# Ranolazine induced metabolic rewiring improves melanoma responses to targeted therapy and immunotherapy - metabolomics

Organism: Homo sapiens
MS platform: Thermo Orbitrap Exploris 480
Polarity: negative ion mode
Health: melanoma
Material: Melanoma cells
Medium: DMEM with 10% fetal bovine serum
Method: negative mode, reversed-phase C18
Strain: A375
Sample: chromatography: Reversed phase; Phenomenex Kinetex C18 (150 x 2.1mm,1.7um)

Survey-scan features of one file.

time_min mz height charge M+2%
2.31 784.513 9.9e4 - -
2.31 231.087 8.9e4 - -
2.31 273.134 8.7e4 - -
2.31 463.274 6.2e4 - -
2.32 861.550 3.8e5 - -
2.32 805.506 3.0e5 - -
2.32 361.278 2.0e5 - -
2.32 355.249 2.0e5 - -
2.32 734.534 1.4e5 1 -
2.32 521.259 9.0e4 - -
2.32 417.341 7.1e5 1 -
2.32 525.201 6.0e5 - -
2.32 227.400 5.5e5 - -
2.32 533.352 5.1e5 - -
2.32 397.254 4.9e5 - -
2.32 313.079 4.6e5 - -
2.32 835.534 4.4e5 1 -
2.32 701.594 4.4e5 1 -
2.32 808.514 3.9e5 - -
2.32 758.579 3.8e5 - -
2.32 375.278 3.1e5 - -
2.32 329.288 3.0e5 - -
2.32 239.060 3.0e5 - -
2.32 552.273 2.7e5 1 -
2.32 611.384 2.7e5 - -
2.32 729.178 2.6e5 1 44
2.32 758.498 2.6e5 - -
2.32 464.315 2.4e5 1 -
2.32 673.481 2.4e5 - -
2.32 732.482 2.3e5 - -
2.32 888.569 2.3e5 - -
2.32 491.359 2.3e5 - -
2.32 461.203 2.3e5 - -
2.32 392.284 2.1e5 - -
2.32 97.328 1.9e5 - -
2.32 594.376 1.9e5 - -
2.32 509.261 1.7e5 - -
2.32 342.173 1.7e5 - -
2.32 746.169 1.7e5 1 57
2.32 869.535 1.7e5 1 -
2.32 719.149 1.6e5 - -
2.32 611.329 1.6e5 - -
2.32 677.449 1.5e5 - -
2.32 450.297 1.5e5 - -
2.32 614.563 1.4e5 - -
2.32 720.150 1.4e5 - -
2.32 721.147 1.4e5 - -
2.32 197.155 1.3e5 - -
2.32 761.554 1.3e5 - -
2.32 641.573 1.3e5 - -
2.32 368.219 1.3e5 - -
2.32 563.248 1.2e5 - -
2.32 545.264 1.2e5 - -
2.32 875.566 1.2e5 - -
2.32 551.363 1.2e5 - -
2.32 598.370 1.2e5 - -
2.32 810.527 1.2e5 - -
2.32 561.438 1.0e5 - -
2.32 315.076 9.6e4 - -
2.32 767.487 9.6e4 - -
2.32 311.296 9.1e4 - -
2.32 645.450 9.1e4 - -
2.32 93.824 9.0e4 - -
2.32 327.180 8.9e4 - -
2.32 475.183 8.5e4 - -
2.32 340.240 8.5e4 - -
2.32 671.466 8.5e4 - -
2.32 788.546 8.4e4 - -
2.32 678.553 8.0e4 - -
2.32 127.040 7.9e4 - -
2.32 167.038 7.9e4 - -
2.32 91.022 7.9e4 - -
2.32 659.466 7.7e4 - -
2.32 816.494 7.6e4 - -
2.32 281.212 7.4e4 - -
2.32 539.326 6.6e4 - -
2.32 492.346 6.5e4 - -
2.32 257.139 6.1e4 - -
2.33 411.234 2.2e5 1 -
2.33 408.269 2.1e5 - -
2.33 585.529 2.0e5 - -
2.33 381.260 1.1e5 - -
2.33 409.262 9.3e4 - -
2.33 98.025 8.4e4 - -
2.33 367.270 7.9e4 - -
2.33 521.220 6.5e4 - -
2.33 744.563 2.1e5 1 -
2.33 368.193 1.2e5 - -
2.33 137.941 8.1e4 - -
2.33 390.329 6.9e4 - -
2.33 371.280 6.7e4 - -
2.33 406.263 6.0e4 - -
2.33 435.296 8.4e4 - -
2.33 452.295 7.8e4 - -
2.33 447.236 7.0e4 - -
2.34 233.155 6.4e5 - -
2.34 627.539 8.8e4 - -
2.34 297.244 6.9e5 1 -
2.34 515.450 4.8e5 1 -
2.34 119.947 2.0e5 - -
